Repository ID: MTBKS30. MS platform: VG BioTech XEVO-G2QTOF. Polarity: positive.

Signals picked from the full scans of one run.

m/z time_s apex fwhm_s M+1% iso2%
465.102 245 2.1e4 4 24 4
503.061 245 7.4e2 4 16 -
301.033 246 9.8e2 4 - -
449.107 247 4.6e4 4 24 4
448.097 247 5.4e2 4 - -
287.054 248 2.9e3 4 - -
757.432 251 4.6e2 6 - -
920.521 253 8.1e2 3 20 10
186.955 253 4.9e2 5 - -
315.135 253 4.4e2 3 - -
551.103 254 2.9e3 4 28 6
888.528 256 8.3e3 3 52 -
596.414 256 4.2e3 6 30 4
742.474 256 1.9e3 4 59 -
627.175 258 6.6e3 4 19 -
609.164 258 5.7e3 4 22 11
209.154 258 2.4e3 5 - -
236.142 258 1.1e3 5 16 -
529.216 260 5.8e2 9 - -
195.102 261 1.0e3 2 - -
133.101 262 1.6e3 4 9 -
137.096 262 5.3e2 4 - -
758.472 263 2.4e4 5 41 12
434.365 263 2.0e4 4 34 4
191.143 263 3.2e3 5 - -
287.056 263 1.8e3 5 - -
596.422 263 1.7e3 4 - -
371.205 263 4.5e2 8 - -
398.716 264 7.7e2 3 30 -
406.195 264 6.4e2 3 41 -
158.006 265 4.6e2 4 - -
834.278 268 2.6e3 5 - -
917.475 269 3.7e4 5 51 -
593.371 269 2.6e4 6 35 -
404.669 269 9.2e2 7 - -
433.115 270 2.4e3 3 - -
742.476 271 5.7e3 7 - -
648.212 271 4.0e3 10 - -
630.203 271 2.5e3 4 - -
191.144 272 3.4e3 6 - -
648.219 272 2.3e3 12 - -
133.101 272 1.8e3 6 - -
209.153 272 1.2e3 7 - -
409.163 272 9.1e2 8 - -
922.513 272 6.5e2 8 - -
434.353 272 4.9e2 8 - -
919.492 273 3.1e4 5 54 17
595.385 273 2.6e4 5 - -
757.437 273 3.1e3 5 19 -
137.096 273 1.1e3 6 - -
405.678 273 9.9e2 8 31 -
608.298 273 4.8e2 7 - -
463.123 276 1.2e3 4 - -
159.065 276 4.8e2 3 - -
243.089 279 7.7e2 3 - -
917.491 279 4.7e2 6 - -
648.212 280 3.1e3 3 27 13
630.204 280 2.3e3 4 - -
432.342 280 1.1e3 4 - -
632.217 280 3.6e3 3 19 -
433.236 280 4.6e2 3 36 -
572.270 281 7.7e2 5 - -
596.382 281 4.3e2 3 - -
169.979 282 5.1e2 6 - -
919.475 283 6.0e2 7 - -
186.957 283 5.0e2 3 - -
158.002 283 4.4e2 38 - -
169.974 285 4.8e2 2 - -
834.285 285 5.2e2 3 38 51
111.020 286 9.3e2 27 - -
818.280 287 2.2e3 4 41 -
649.224 288 1.5e3 4 - -
648.212 288 6.1e3 3 27 15
662.240 288 1.4e3 3 39 -
570.256 288 5.5e2 3 - -
662.251 288 1.1e3 4 - -
509.182 288 5.4e2 7 - -
169.976 289 4.4e2 7 - -
834.270 290 1.3e3 5 43 22
761.252 290 5.6e2 5 - -
834.281 291 7.5e2 2 - -
592.288 292 5.8e2 4 30 -
648.211 292 2.1e3 3 19 -
432.345 295 5.9e3 4 - -
757.455 295 2.2e3 4 - -
739.443 295 5.6e2 4 - -
739.418 295 6.1e2 11 - -
511.196 296 1.1e3 4 22 17
577.379 296 5.1e2 6 - -
609.168 297 7.5e2 5 - -
741.443 298 4.6e3 9 47 11
620.249 298 1.6e3 3 48 -
742.462 298 1.1e3 4 32 15
580.388 298 9.2e2 11 25 -
1035.536 299 2.4e3 3 57 19
901.474 300 1.3e3 4 38 -
577.374 300 8.6e2 4 - -
903.496 303 8.1e3 6 45 -
579.391 303 5.3e3 7 - -
581.398 303 5.1e2 2 - -
580.403 304 7.9e2 6 - -
415.320 304 7.4e2 5 - -
594.287 304 4.5e2 5 - -
592.296 305 7.9e3 4 - -
415.330 305 4.4e2 8 - -
562.420 306 5.9e2 8 - -
625.158 307 2.0e3 6 35 -
608.161 307 1.1e3 6 - -
528.202 307 9.2e2 6 - -
562.409 307 7.1e2 6 - -
632.219 308 7.1e3 5 28 -
497.219 308 8.0e2 3 - -
614.197 308 8.7e2 7 - -
539.205 308 4.3e2 8 - -
585.237 311 8.9e3 6 27 10
567.227 311 4.5e3 6 - -
663.121 311 5.6e2 8 - -
491.171 312 6.1e3 6 - -
481.187 312 3.4e3 7 - -
563.194 312 2.1e3 5 - -
887.495 312 8.0e2 7 - -
590.142 312 6.1e2 7 - -
650.182 312 5.0e2 6 - -
646.254 313 4.8e2 5 - -
439.285 313 4.5e2 7 - -
593.172 315 9.4e2 3 15 -
509.181 316 2.1e4 5 30 -
607.148 316 7.7e3 5 28 -
761.254 316 8.8e2 5 - -
642.188 316 7.7e2 11 - -
616.294 320 5.1e2 4 - -
591.155 320 2.3e4 5 30 12
609.164 320 6.8e3 5 30 -
493.186 320 3.2e3 4 30 12
465.193 320 1.1e3 6 24 18
483.203 321 1.8e3 7 41 -
1137.366 321 1.6e3 4 46 -
512.193 321 1.0e3 6 - -
511.197 322 4.5e3 5 33 6
112.018 326 4.7e2 13 - -
565.212 326 4.6e3 5 32 8
186.955 327 4.6e2 5 - -
640.198 328 5.2e2 4 - -
569.242 329 3.7e3 4 32 -
509.182 329 2.9e3 4 25 9
638.198 329 5.8e2 5 - -
640.185 329 4.8e2 4 43 -
513.218 329 4.8e2 6 - -
639.193 330 2.4e3 4 - -
551.233 330 2.3e3 5 34 9
570.241 330 9.3e2 5 - -
607.161 330 7.7e2 8 - -
533.218 330 6.2e2 3 - -
549.217 331 2.9e3 6 24 -
550.228 331 6.1e2 7 - -
531.208 331 1.4e3 6 38 -
666.182 333 6.6e2 5 - -
527.191 335 1.3e4 5 31 3
625.159 335 7.4e3 5 35 11
545.203 335 3.7e3 5 21 16
1151.342 335 6.6e2 3 - -
529.205 336 8.0e2 7 - -
607.152 337 1.6e3 3 33 -
465.189 337 4.9e2 2 - -
607.136 339 6.2e2 6 22 -
588.264 340 1.8e3 2 34 11
509.183 342 2.4e3 4 36 -
491.166 342 5.5e2 3 - -
111.020 344 1.9e3 6 - -
493.187 344 7.6e2 3 13 -
112.018 344 4.7e2 10 - -
529.208 344 4.4e3 4 23 8
511.197 345 2.8e3 4 25 5
503.209 346 1.7e3 3 - -
547.202 347 7.3e2 5 - -
431.219 347 6.3e2 4 - -
597.202 348 1.0e4 4 32 8
549.215 348 9.8e2 11 31 -
449.239 349 7.9e2 3 - -
579.192 349 4.4e2 4 26 -
531.206 353 3.2e3 7 22 13
503.218 353 6.6e2 5 - -
1119.383 354 5.1e2 5 - -
609.165 355 3.2e4 7 35 13
483.201 355 1.5e4 8 30 6
1137.362 355 6.9e3 6 58 25
511.197 355 5.2e3 6 29 6
529.207 355 2.4e3 7 - -
650.194 355 1.5e3 6 - -
1119.349 355 1.2e3 5 - -
563.193 355 6.7e2 6 - -
651.205 357 4.5e2 5 - -
417.249 360 5.8e2 6 - -
551.232 361 3.7e3 6 35 -
435.251 361 1.3e3 4 - -
533.228 361 7.0e2 6 - -
586.271 361 5.7e2 6 - -
569.243 362 1.6e4 5 31 12
491.172 362 3.2e3 6 24 -
572.249 362 1.2e3 5 - -
1077.416 362 1.0e3 2 - -
563.198 362 9.1e2 9 - -
389.246 362 7.1e2 5 - -
533.220 362 6.9e2 8 - -
169.087 362 5.0e2 7 - -
509.182 363 1.2e4 6 30 -
544.220 363 2.2e3 4 20 8
570.257 363 2.1e3 6 - -
565.150 363 6.6e2 5 53 -
623.201 366 1.5e3 6 - -
624.202 367 5.1e2 5 - -
158.003 369 4.9e2 13 - -
634.313 370 1.5e3 4 52 -
226.182 372 9.3e2 3 9 -
511.198 374 1.3e3 4 29 5
158.961 375 1.0e3 14 - -
674.228 376 5.4e2 3 - -
707.366 378 4.4e3 4 33 6
423.292 378 8.7e2 4 15 -
572.252 380 6.4e2 5 - -
544.219 381 2.4e3 5 35 -
1070.401 381 5.4e2 2 - -
509.182 381 7.7e3 3 30 -
565.147 382 6.8e2 6 - -
549.216 385 1.5e3 5 - -
565.213 385 6.7e2 5 - -
465.227 386 6.4e2 3 35 10
550.222 387 4.9e2 3 - -
709.380 389 1.1e3 4 36 -
535.248 389 6.1e2 5 - -
447.309 389 3.5e3 4 25 -
553.248 389 1.8e3 3 26 9
535.237 389 1.4e3 3 41 6
205.072 389 5.3e2 4 - -
529.171 389 4.4e2 4 - -
529.199 389 4.4e2 3 24 -
598.231 390 5.6e2 2 - -
1137.523 390 8.5e2 4 56 -
609.367 390 7.5e2 5 - -
691.368 390 5.0e2 4 40 -
618.314 390 4.7e2 4 - -
597.222 391 8.0e2 2 48 -
449.325 392 1.1e3 4 27 -
415.320 393 1.2e3 2 - -
158.002 394 4.6e2 4 - -
511.199 397 1.2e3 4 - -
493.185 399 9.5e3 4 33 11
527.190 399 5.5e3 4 30 -
449.197 399 4.8e2 6 - -
549.148 400 5.8e2 5 - -
535.237 400 5.3e2 5 34 -
449.333 400 4.8e2 5 - -
611.382 403 1.7e3 3 - -
205.070 403 6.4e2 3 - -
449.326 404 6.0e3 4 33 5
598.733 404 8.6e2 3 95 -
187.058 404 5.5e2 6 - -
1139.541 404 1.5e3 5 69 27
431.316 404 1.4e3 4 29 -
598.239 404 1.3e3 6 - -
597.233 404 4.6e2 6 54 -
184.985 408 5.0e2 11 - -
519.203 410 9.2e2 1 - -
509.175 411 8.3e2 2 - -
519.210 411 1.1e3 2 31 -
565.211 411 1.1e3 4 - -
586.230 412 4.4e2 3 - -
565.221 414 5.5e2 2 - -
533.222 417 4.0e3 5 31 -
533.209 419 6.7e2 2 - -
184.985 419 4.5e2 3 - -
139.987 420 4.3e2 4 - -
423.290 422 5.2e2 4 - -
533.227 422 4.4e2 2 - -
405.278 423 5.8e2 4 - -
521.257 423 4.7e2 3 - -
539.263 423 5.6e2 3 44 -
449.328 427 5.3e2 3 - -
111.520 440 4.7e2 3 - -
184.985 440 5.0e2 16 - -
149.023 448 1.1e3 4 - -
177.055 449 1.1e3 5 21 -
449.235 450 6.9e2 3 - -
184.986 455 5.7e2 9 8 -
111.521 456 4.7e2 3 - -
184.985 459 6.3e2 10 - -
325.087 463 9.8e2 6 46 -
172.170 464 7.0e2 4 17 -
493.179 464 5.6e2 4 - -
511.197 464 2.1e4 5 30 5
493.195 464 6.6e2 3 - -
326.090 465 5.8e2 4 - -
139.988 468 5.7e2 5 - -
112.018 471 1.3e3 45 - -
139.985 474 5.0e2 2 - -
184.984 475 5.7e2 5 - -
158.960 475 4.7e2 1 - -
184.983 480 4.6e2 4 - -
184.983 494 8.0e2 6 12 -
158.961 496 5.3e2 11 - -
111.521 500 4.8e2 2 - -
90.506 503 4.7e2 9 - -
139.983 506 4.9e2 1 17 45
184.991 514 4.6e2 2 - -
281.245 520 4.6e2 3 - -
111.521 525 4.8e2 5 - -
184.982 525 5.1e2 3 - -
113.017 534 4.4e2 1 - -
90.506 535 6.5e2 5 - -
284.330 548 6.0e2 4 - -
113.017 550 4.2e2 3 - -
186.981 569 5.2e2 9 - -
139.991 575 4.8e2 1 - -
354.409 577 9.7e2 5 35 -
186.982 586 4.8e2 13 - -
90.505 590 6.2e2 7 - -
139.988 591 9.0e2 35 - -
111.521 593 6.6e2 10 - -
90.507 593 5.4e2 4 - -
90.505 601 6.7e2 21 - -
184.985 604 1.1e3 106 10 -
141.985 606 4.7e2 2 - -
149.023 608 1.0e3 5 8 -
186.980 618 5.5e2 14 - -
184.987 621 7.4e2 2 - -
223.987 625 5.1e2 7 - -
173.132 629 5.3e2 4 - -
301.213 630 4.4e2 3 - -
90.504 630 5.2e2 2 - -
139.984 630 5.0e2 3 - -
283.263 636 7.0e2 7 22 -
223.988 642 4.7e2 2 - -
139.988 644 8.5e2 21 - -
111.020 645 7.1e3 102 - -
112.018 645 2.7e3 52 - -
90.506 645 8.1e2 3 - -
113.016 646 4.5e2 3 - -
255.229 651 5.3e2 2 - -
570.594 652 6.9e2 3 - -
598.628 653 1.9e3 6 - -
153.128 653 4.4e2 14 - -
255.231 654 4.5e2 6 - -
267.269 656 6.2e3 7 18 -
249.256 656 6.5e2 9 15 -
570.459 656 5.3e2 8 - -
526.432 656 4.8e2 10 - -
352.321 656 6.4e2 6 - -
626.658 657 1.5e3 6 - -
284.264 657 6.5e2 6 28 -
279.233 657 5.5e2 16 - -
354.412 657 5.0e2 11 - -
547.362 657 6.7e2 4 31 -
614.479 657 4.9e2 6 - -
658.509 657 4.8e2 4 - -
283.263 658 4.4e3 10 18 4
377.327 658 1.0e3 11 26 -
503.335 658 5.6e2 9 - -
415.282 658 5.2e2 10 - -
465.385 658 4.3e2 7 - -
459.307 659 7.9e2 8 - -
149.023 660 7.1e2 16 - -
793.260 661 1.8e3 6 - -
777.245 661 1.7e3 5 - -
281.248 661 1.5e3 14 - -
693.183 661 1.4e3 4 - -
793.239 662 4.1e3 6 46 -
171.138 662 6.5e2 7 - -
338.342 664 5.0e3 6 26 -
356.353 664 6.4e2 5 - -
441.261 664 5.9e2 4 - -
79.021 664 4.3e2 29 - -
256.263 665 3.4e3 3 - -
171.148 665 9.6e2 13 - -
283.258 665 7.4e2 3 - -
270.280 666 2.2e3 4 - -
142.097 667 4.8e2 11 - -
282.280 668 1.7e3 3 - -
188.957 668 4.0e3 111 7 86
149.930 668 3.3e3 111 3 -
147.931 669 3.6e3 111 - -
282.222 669 9.2e2 4 - -
235.181 669 5.1e2 12 - -
101.071 672 3.5e3 36 9 -
130.161 672 4.8e2 4 - -
207.159 673 5.0e2 17 - -
153.135 674 4.7e2 6 - -
235.178 674 4.7e2 4 - -
171.149 674 5.9e2 18 - -
338.342 678 4.0e3 5 26 -
384.346 680 9.0e2 7 - -
104.107 682 5.7e2 16 - -
236.964 683 4.2e2 15 - -
171.152 683 6.0e2 3 - -
236.143 684 4.4e2 27 - -
281.296 689 1.4e3 6 - -
284.297 689 4.5e2 3 - -
391.284 691 5.6e3 4 24 3
429.240 691 4.1e3 5 28 10
149.023 691 2.3e3 4 8 -
897.593 691 1.5e3 11 - -
